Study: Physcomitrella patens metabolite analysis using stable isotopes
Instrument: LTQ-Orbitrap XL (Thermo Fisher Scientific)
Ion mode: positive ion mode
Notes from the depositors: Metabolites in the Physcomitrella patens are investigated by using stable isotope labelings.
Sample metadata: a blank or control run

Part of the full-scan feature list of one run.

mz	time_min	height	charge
304.212	40.65	4.0e3	-
612.359	40.65	4.0e3	-
580.333	40.65	3.9e3	-
406.335	40.70	2.4e4	-
781.546	40.70	1.4e4	1
392.108	40.70	5.4e3	-
183.988	40.70	5.3e3	-
172.153	40.70	4.6e3	-
542.390	40.74	6.2e3	-
568.333	40.74	4.0e3	-
846.652	40.78	5.7e3	-
389.273	40.78	5.0e3	-
460.233	40.83	1.3e4	-
648.396	40.87	9.6e3	-
516.317	40.87	6.4e3	-
186.930	40.87	3.8e3	-
402.358	40.91	9.1e3	-
825.572	40.95	8.1e3	-
382.295	41.00	5.6e3	-
358.295	41.04	3.2e4	1
280.129	41.04	8.4e3	-
313.237	41.04	6.3e3	-
442.024	41.04	4.1e3	-
183.988	41.08	5.5e3	-
654.406	41.08	5.1e3	-
460.270	41.13	8.8e3	-
198.156	41.13	4.7e3	-
408.296	41.13	4.6e3	-
263.164	41.13	4.4e3	-
664.391	41.13	4.2e3	-
670.401	41.13	3.9e3	-
530.333	41.17	8.1e3	-
558.364	41.17	4.5e3	-
634.416	41.17	4.4e3	-
578.319	41.21	4.7e3	-
128.951	41.21	4.0e3	-
632.401	41.25	1.8e4	1
489.257	41.25	1.0e4	-
604.369	41.25	5.9e3	-
530.369	41.25	4.0e3	-
500.431	41.30	6.6e3	-
494.405	41.30	4.8e3	-
271.653	41.34	6.1e3	-
578.499	41.34	5.9e3	-
443.374	41.34	3.9e3	-
173.132	41.38	3.9e3	-
228.196	41.43	1.3e4	-
522.437	41.43	5.3e3	-
432.388	41.47	1.0e4	-
410.311	41.47	4.5e3	-
271.151	41.51	2.2e4	-
278.248	41.51	1.9e4	-
244.191	41.51	1.8e4	-
341.316	41.51	1.7e4	-
167.055	41.51	1.6e4	-
163.991	41.51	8.9e3	-
198.153	41.51	6.2e3	-
386.327	41.51	5.5e3	-
465.289	41.51	5.0e3	-
539.326	41.51	4.1e3	-
273.254	41.51	3.9e3	-
521.315	41.55	3.9e3	-
330.300	41.60	5.8e3	-
244.227	41.64	2.3e4	-
842.576	41.64	4.8e3	-
255.232	41.64	4.3e3	-
376.288	41.64	3.9e3	-
263.164	41.68	4.2e3	-
582.458	41.68	3.9e3	-
372.347	41.73	2.1e4	-
500.431	41.73	1.1e4	-
172.170	41.73	3.9e3	-
414.322	41.86	8.2e3	-
198.155	41.86	5.5e3	-
816.583	41.86	4.8e3	-
464.359	41.86	4.2e3	-
382.244	41.86	4.1e3	-
843.078	41.90	5.0e3	-
468.332	41.94	5.7e3	-
281.123	41.98	7.1e3	-
602.390	41.98	4.2e3	-
388.324	41.98	4.1e3	-
584.187	42.03	8.1e3	-
284.331	42.11	2.2e4	-
416.301	42.11	1.5e4	-
496.340	42.11	7.2e3	-
390.340	42.11	4.0e3	-
409.263	42.11	3.8e3	-
452.395	42.11	3.8e3	-
586.200	42.24	7.3e3	-
469.251	42.24	7.0e3	-
624.359	42.24	4.0e3	-
706.438	42.24	4.0e3	-
492.353	42.33	4.8e3	-
374.217	42.33	4.5e3	-
594.157	42.33	3.9e3	-
523.331	42.41	4.3e3	-
353.353	42.50	1.8e4	-
402.228	42.50	1.1e4	-
820.564	42.50	6.4e3	2
346.295	42.50	6.2e3	-
505.320	42.50	4.2e3	-
834.579	42.50	4.1e3	-
430.317	42.54	9.0e3	-
464.137	42.59	1.2e4	-
512.273	42.59	8.3e3	-
198.157	42.59	5.9e3	-
600.447	42.59	5.5e3	-
329.232	42.59	5.3e3	-
580.333	42.59	4.7e3	-
492.390	42.59	4.3e3	-
304.300	42.63	2.2e4	-
482.369	42.63	1.4e4	-
324.326	42.63	1.3e4	-
359.261	42.63	7.6e3	-
638.411	42.63	5.1e3	-
375.294	42.63	4.9e3	-
316.093	42.63	4.7e3	-
311.222	42.63	4.4e3	-
678.406	42.63	4.1e3	-
409.263	42.63	4.0e3	-
338.171	42.67	7.2e3	-
584.215	42.71	5.0e3	-
835.081	42.71	3.8e3	-
314.342	42.75	2.2e4	-
507.336	42.75	4.7e3	-
382.316	42.80	3.3e4	1
440.410	42.80	2.5e4	-
365.290	42.80	1.9e4	1
549.375	42.80	6.9e3	-
462.361	42.84	5.9e3	-
345.282	42.88	2.4e4	-
334.295	42.88	5.8e3	-
306.264	42.88	5.6e3	-
205.017	42.88	3.9e3	-
613.165	42.88	3.8e3	-
287.201	42.93	4.4e3	-
294.243	42.97	6.6e3	-
829.555	42.97	5.1e3	-
692.422	42.97	4.3e3	-
488.286	42.97	4.2e3	-
341.251	43.01	2.4e4	1
755.537	43.01	9.1e3	1
346.285	43.01	5.5e3	-
463.310	43.01	4.8e3	-
288.253	43.05	1.9e4	-
449.359	43.05	1.7e4	-
798.550	43.05	7.3e3	2
375.322	43.05	6.9e3	-
418.316	43.10	2.7e4	-
330.264	43.10	1.5e4	-
355.248	43.10	8.7e3	-
339.301	43.10	6.8e3	-
345.264	43.10	4.3e3	-
302.233	43.18	4.9e3	-
420.369	43.18	4.1e3	-
502.374	43.22	4.3e3	-
570.276	43.27	9.7e3	-
384.311	43.27	6.4e3	-
538.432	43.27	6.1e3	-
370.295	43.27	4.9e3	-
622.416	43.27	4.4e3	-
815.214	43.27	4.1e3	-
265.104	43.27	4.0e3	-
585.203	43.31	1.3e4	-
545.265	43.31	9.3e3	-
198.158	43.31	6.8e3	-
522.291	43.31	4.6e3	-
659.206	43.31	3.8e3	-
620.437	43.31	3.8e3	-
382.316	43.35	1.5e4	-
534.400	43.35	1.3e4	-
354.285	43.35	9.5e3	-
494.405	43.35	5.7e3	-
486.343	43.35	4.9e3	-
622.380	43.35	4.5e3	-
462.343	43.35	4.5e3	-
598.380	43.35	4.3e3	-
466.317	43.39	1.0e4	-
544.348	43.39	5.1e3	-
708.417	43.39	4.0e3	-
488.286	43.39	3.9e3	-
374.290	43.48	2.1e4	1
322.259	43.48	1.2e4	-
329.232	43.48	8.2e3	-
294.228	43.48	7.1e3	-
277.201	43.48	6.0e3	-
123.080	43.48	4.8e3	-
504.281	43.48	4.0e3	-
374.218	43.52	3.9e3	-
540.426	43.57	2.9e4	-
450.379	43.57	1.1e4	-
339.301	43.57	7.6e3	-
346.259	43.57	4.9e3	-
694.438	43.57	4.5e3	-
316.188	43.57	4.5e3	-
542.245	43.57	4.4e3	-
646.416	43.57	4.1e3	-
648.432	43.57	3.9e3	-
430.389	43.61	1.9e4	-
